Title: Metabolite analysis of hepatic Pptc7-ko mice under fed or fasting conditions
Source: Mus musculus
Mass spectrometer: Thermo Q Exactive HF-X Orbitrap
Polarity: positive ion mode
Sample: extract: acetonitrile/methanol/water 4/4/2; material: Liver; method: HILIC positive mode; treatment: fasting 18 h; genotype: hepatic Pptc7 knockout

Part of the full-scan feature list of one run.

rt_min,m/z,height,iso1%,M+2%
7.29,121.084,2.8e5,-,-
7.30,721.506,2.2e6,45,15
7.30,454.388,1.5e6,-,-
7.30,452.373,1.2e6,28,-
7.30,502.277,1.2e6,34,-
7.30,177.138,1.1e6,-,-
7.30,454.292,8.3e5,27,-
7.30,534.303,7.6e5,28,24
7.30,509.431,7.3e5,40,-
7.30,255.219,6.1e5,39,-
7.30,101.071,4.6e5,-,-
7.30,473.264,4.0e5,-,-
7.30,275.277,3.8e5,-,-
7.30,260.146,3.7e5,-,-
7.30,480.308,3.7e5,-,-
7.30,377.263,3.4e5,-,-
7.30,169.133,3.2e5,-,-
7.31,172.094,2.1e6,-,-
7.31,216.120,1.8e6,12,-
7.31,156.113,1.8e6,-,-
7.31,446.325,1.2e6,42,-
7.31,89.079,1.2e6,-,-
7.31,236.175,8.3e5,-,-
7.31,194.165,4.6e5,-,-
7.31,170.129,3.9e5,-,-
7.31,184.003,3.8e5,-,-
7.31,453.167,3.8e5,-,-
7.31,189.970,2.8e5,-,-
7.32,150.095,3.5e5,-,-
7.32,130.106,3.0e5,-,-
7.32,398.761,2.9e5,-,-
7.33,428.373,2.8e6,35,-
7.33,939.541,4.3e5,-,-
7.33,267.008,3.6e5,-,-
7.33,170.970,3.3e5,-,-
7.33,650.438,2.8e5,-,-
7.34,790.572,8.5e5,62,-
7.34,860.613,8.3e5,66,-
7.34,941.556,4.8e5,-,-
7.34,94.045,4.1e5,-,-
7.34,917.556,2.9e5,-,-
7.35,872.555,1.3e6,-,-
7.35,852.549,1.2e6,52,-
7.35,870.540,8.7e5,47,-
7.35,848.613,8.6e5,53,-
7.36,848.553,1.6e6,54,-
7.36,766.572,1.5e6,38,-
7.36,842.563,1.4e6,-,-
7.36,818.564,1.2e6,-,-
7.36,819.568,1.0e6,-,-
7.36,913.528,9.2e5,-,-
7.36,824.616,8.4e5,64,-
7.36,818.604,6.3e5,53,-
7.36,923.508,5.7e5,-,-
7.36,831.065,5.2e5,43,-
7.36,837.543,3.7e5,-,-
7.37,796.582,3.1e6,52,-
7.37,794.603,1.6e6,53,23
7.37,826.533,1.3e6,60,-
7.37,838.627,1.0e6,25,43
7.37,792.588,9.1e5,57,-
7.37,910.550,8.4e5,68,-
7.37,864.620,6.9e5,71,-
7.37,829.051,6.9e5,-,-
7.37,819.063,5.3e5,-,-
7.37,904.534,4.7e5,-,-
7.37,333.334,3.1e5,-,-
7.38,817.552,1.0e6,68,-
7.38,816.548,7.2e5,-,-
7.39,792.552,1.6e6,-,-
7.39,793.556,1.4e6,-,-
7.39,768.588,1.4e6,42,-
7.39,806.057,7.6e5,75,-
7.39,102.034,7.1e5,-,-
7.39,410.761,6.5e5,-,-
7.39,422.761,5.1e5,-,-
7.40,813.614,3.5e6,36,-
7.40,802.534,2.5e6,49,-
7.40,768.552,1.3e6,-,-
7.40,886.551,9.4e5,45,-
7.40,880.536,6.7e5,-,-
7.40,794.058,5.4e5,-,-
7.41,822.536,2.0e6,-,-
7.41,824.554,1.8e6,-,-
7.41,800.616,1.7e6,60,-
7.41,335.268,1.7e6,29,-
7.41,794.565,1.3e6,56,-
7.42,772.547,7.5e5,-,-
7.42,795.065,6.3e5,118,-
7.42,783.062,3.9e5,-,-
7.43,184.073,3.3e6,-,-
7.43,770.567,2.8e6,54,-
7.43,788.029,6.3e5,80,-
7.43,789.543,5.0e5,-,-
7.43,125.000,3.4e5,-,-
7.44,856.537,2.0e6,55,14
7.44,769.554,1.8e6,108,-
7.44,777.540,1.7e6,107,-
7.44,398.761,1.6e6,53,-
7.44,794.506,7.5e5,52,-
7.44,779.048,6.4e5,-,-
7.44,776.577,6.2e5,-,-
7.44,818.544,5.8e5,-,-
7.44,746.604,5.3e5,64,-
7.44,859.510,3.5e5,-,-
7.45,862.552,3.3e6,42,28
7.45,746.567,2.5e6,33,-
7.45,781.051,2.0e6,78,-
7.45,816.620,1.9e6,52,-
7.45,840.560,1.5e6,59,33
7.45,875.507,1.2e6,49,-
7.45,774.561,9.8e5,65,-
7.45,771.060,8.9e5,-,-
7.45,922.557,6.7e5,-,-
7.45,878.524,5.5e5,-,-
7.45,874.506,5.0e5,-,-
7.45,860.539,3.9e5,-,-
7.45,742.536,3.1e5,-,-
7.46,752.520,1.8e6,42,-
7.46,865.526,1.8e6,47,27
7.46,766.534,9.9e5,-,-
7.46,767.539,8.5e5,-,-
7.46,938.538,6.1e5,-,-
7.46,770.507,5.5e5,-,-
7.46,881.501,4.4e5,-,-
7.46,478.292,3.5e5,-,-
7.46,769.050,3.3e5,-,-
7.47,200.996,3.2e6,-,-
7.47,206.077,3.0e6,-,-
7.47,412.341,5.5e5,-,-
7.47,263.031,5.5e5,-,-
7.47,720.552,5.4e5,-,-
7.47,323.040,5.0e5,-,-
7.47,124.024,4.8e5,-,-
7.47,208.075,4.3e5,-,-
7.47,720.589,4.0e5,-,-
7.47,704.520,3.1e5,-,-
7.47,502.973,2.8e5,-,-
7.48,140.002,2.2e6,-,-
7.48,446.323,1.8e6,-,-
7.48,247.004,1.6e6,-,-
7.48,241.025,1.4e6,-,-
7.48,837.545,1.4e6,49,-
7.48,166.051,1.4e6,-,-
7.48,240.975,1.0e6,-,-
7.48,280.954,7.4e5,-,-
7.48,701.409,7.3e5,54,17
7.48,414.357,6.6e5,31,-
7.48,206.027,6.3e5,-,-
7.48,240.027,6.0e5,-,-
7.48,426.987,5.6e5,-,-
7.48,158.972,5.3e5,-,-
7.48,379.993,5.1e5,-,-
7.48,364.016,4.8e5,-,-
7.48,728.521,4.8e5,-,-
7.48,202.994,4.6e5,-,-
7.48,339.017,4.3e5,-,-
7.48,297.926,4.1e5,-,-
7.48,357.988,4.0e5,-,-
7.48,360.958,3.5e5,-,-
7.48,387.250,2.9e5,-,-
7.48,139.988,2.8e5,-,-
7.49,685.435,1.8e6,48,15
7.49,281.952,1.8e6,-,-
7.49,394.293,1.7e6,24,-
7.49,706.537,1.6e6,35,-
7.49,100.112,7.5e5,-,-
7.49,278.955,5.4e5,-,-
7.49,437.193,5.2e5,-,-
7.49,858.523,4.8e5,69,-
7.49,453.167,4.5e5,31,-
7.49,810.524,3.6e5,-,-
7.49,398.964,3.1e5,-,-
7.49,726.462,3.0e5,-,-
7.50,420.308,1.3e6,28,-
7.50,225.029,8.2e5,-,-
7.50,201.002,8.2e5,-,-
7.50,329.006,8.1e5,19,-
7.50,382.294,5.6e5,-,-
7.50,185.021,5.6e5,-,-
7.50,750.521,5.2e5,59,-
7.50,240.102,4.0e5,-,-
7.50,189.970,3.5e5,-,-
7.50,404.993,3.4e5,-,-
7.50,262.981,3.2e6,-,-
7.50,344.984,1.9e6,13,-
7.50,167.048,1.7e6,-,-
7.50,144.982,1.2e6,-,-
7.50,363.955,1.0e6,-,-
7.50,304.008,9.5e5,-,-
7.50,420.970,5.6e5,-,-
7.50,199.039,4.2e5,-,-
7.50,362.957,3.6e5,-,-
7.50,140.986,3.4e5,-,-
7.50,183.061,3.4e5,-,-
7.50,207.078,3.2e5,-,-
7.52,170.129,5.4e5,-,-
7.52,297.991,4.2e5,-,-
7.52,338.967,3.4e5,-,-
7.52,180.149,2.9e5,-,-
